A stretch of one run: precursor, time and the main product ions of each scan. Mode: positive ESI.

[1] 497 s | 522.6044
343.3926(999) 184.9880(891) 514.0438(810) 478.4562(796) 519.5923(796) 512.5151(769) 503.5184(756) 134.0917(742) 91.0276(729) 460.9872(729) 124.0715(715) 460.4872(701) 520.8516(701) 327.3706(648) 330.8485(648) 486.0587(634) 398.3707(607) 232.2523(594) 504.5933(594) 203.1368(580) 464.5245(580) 179.1644(553) 300.1092(553) 371.3569(553) 517.5568(540) 459.5137(526) 473.0198(526) 470.2572(500)

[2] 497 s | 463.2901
260.0741(999) 169.2153(919) 119.1432(899) 444.5101(899) 218.2354(879) 205.1734(859) 461.5060(859) 342.3347(819) 415.3839(800) 438.4534(800) 217.2249(780) 408.2535(780) 443.5160(739) 452.5164(739) 397.3701(719) 405.4267(719) 363.9859(699)

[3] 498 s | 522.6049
520.8568(999) 520.0914(883) 501.0644(811) 486.0310(796) 309.2933(753) 421.0917(753) 440.4732(753) 369.3340(724) 495.5229(724) 440.9830(709) 301.0617(695) 320.3666(680) 343.2819(680) 358.2093(680) 227.0693(666) 380.3687(652) 235.2045(637) 425.4865(637) 473.1333(637) 465.7523(623) 468.4371(623) 467.5241(608) 179.1537(594) 442.4726(594) 499.7373(594) 268.2469(579) 509.0772(579) 403.3849(565)

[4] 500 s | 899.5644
473.5201(999) 199.1430(314) 427.5089(288) 474.5232(216) 553.5533(128) 456.4971(106) 301.2235(103) 351.2738(102) 119.1467(98) 153.1436(97) 197.1362(97) 606.6066(97) 898.0145(95) 882.0056(92) 185.1234(89) 577.6302(84) 227.0670(83) 150.1794(81) 353.4028(81) 766.2259(81) 197.2334(80) 318.2714(80) 458.4901(80) 385.3234(78) 581.8999(78) 251.1845(77) 265.2102(75) 255.2326(73)

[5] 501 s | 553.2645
551.6444(999) 527.5311(378) 539.0341(343) 530.5586(339) 259.1952(265) 522.5234(265) 419.0936(252) 144.1539(248) 255.1758(243) 469.5280(243) 528.0488(239) 314.3203(230) 291.0872(226) 497.5060(226) 495.5763(222) 518.7668(222) 528.5317(217) 431.1517(213) 459.9364(213) 479.5063(213) 490.0168(213) 518.5129(213) 485.2076(209) 313.3398(204) 419.4002(204) 488.0226(204) 502.0514(204) 352.2064(200)

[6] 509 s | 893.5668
473.5183(999) 197.1278(539) 199.1446(460) 851.0021(327) 849.9954(281) 421.4901(224) 450.4999(198) 351.2617(186) 427.5074(169) 805.9927(167) 853.0325(157) 455.4965(148) 213.1772(145) 494.8407(124) 344.2600(119) 93.1173(114) 227.0743(114) 874.9922(114) 891.9778(114) 448.2534(112) 495.5777(112) 785.1878(112) 309.2933(110) 452.5290(110) 605.6343(107) 126.9912(105) 273.3278(105) 277.2882(102)

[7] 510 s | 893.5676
850.0022(999) 450.5054(523) 851.0025(476) 106.1417(389) 449.4877(363) 451.5143(352) 421.4899(320) 805.9904(316) 197.1252(294) 473.5130(283) 422.4854(258) 807.0034(243) 559.5878(229) 409.3723(214) 890.9897(214) 465.4975(207) 852.9788(200) 853.0195(196) 217.0341(185) 466.7839(185) 561.5936(185) 891.5076(178) 173.1051(174) 854.0431(174) 260.2794(171) 892.0009(171) 496.5026(167) 663.5825(163)

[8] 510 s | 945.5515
473.5141(999) 197.1290(408) 474.5217(367) 199.1452(290) 475.5212(148) 455.4872(77) 198.1326(76) 476.5071(75) 253.2236(55) 268.2435(53) 944.0281(51) 405.1299(49) 619.6228(49) 901.0045(48) 928.0292(48) 238.1906(46) 456.5083(46) 474.7271(46) 767.2839(46) 909.9962(46) 200.1522(45) 251.1970(45) 279.2641(45) 651.6215(45) 141.1250(44) 464.4470(44) 675.6575(44) 401.1448(43)

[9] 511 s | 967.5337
495.5109(999) 496.5148(391) 473.5154(239) 691.6257(236) 458.8651(198) 692.6430(198) 782.2450(190) 449.5144(186) 842.9210(182) 405.4545(179) 199.1473(163) 483.4986(163) 511.5235(163) 348.2941(159) 497.5012(159) 689.6563(159) 506.1393(156) 599.6670(156) 527.5087(148) 833.2562(148) 429.2932(144) 931.4462(144) 126.1557(141) 420.1158(141) 836.1780(141) 873.9852(141) 227.0733(137) 491.5292(137)

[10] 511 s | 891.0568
851.0206(999) 850.0029(859) 873.0412(580) 805.9822(514) 872.0276(411) 289.0730(397) 872.0735(382) 852.0092(375) 283.3208(360) 614.1098(360) 475.4777(345) 431.1555(330) 425.4987(323) 843.9097(323) 647.1825(316) 47.0557(309) 349.4171(309) 449.4963(309) 722.8767(309) 727.8040(309) 449.5397(294) 717.1982(294) 270.1020(287) 340.4072(287) 393.4745(287) 439.5126(287) 854.0024(287) 407.4667(279)

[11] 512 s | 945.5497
473.3956(999) 197.0780(519) 199.0939(263) 474.4029(245) 259.3109(152) 475.4014(149) 455.3784(125) 260.3111(75) 227.0170(68) 197.0119(57) 257.2950(56) 476.4004(53) 477.3234(47) 133.1368(46) 256.3067(44) 187.2184(43) 335.2382(42) 549.4352(41) 576.4856(39) 672.5173(38) 187.1957(37) 198.0818(36) 189.2420(35) 941.8184(35) 209.0764(35) 275.3144(35) 267.1845(34) 369.2350(34)

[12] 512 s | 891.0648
227.0108(999) 849.7718(999) 425.3892(852) 868.8602(720) 559.4511(691) 367.4472(661) 421.3958(646) 837.5405(646) 661.0247(617) 850.8118(617) 869.7757(617) 466.3714(602) 439.3911(588) 221.1588(573) 429.3972(558) 871.7841(558) 161.1753(543) 213.2211(543) 423.3144(529) 611.4685(529) 836.8954(529) 872.8074(529) 381.3777(514) 854.7891(514) 852.7475(455) 805.7749(411) 835.7643(411) 865.7691(397)

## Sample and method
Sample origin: Cyanobacteria
MS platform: maXis
Preparation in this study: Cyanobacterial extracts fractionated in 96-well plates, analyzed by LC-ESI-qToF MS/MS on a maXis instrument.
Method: LC-ESI-qToF MS/MS, maXis
Dataset: Cyanobacteria
Accession: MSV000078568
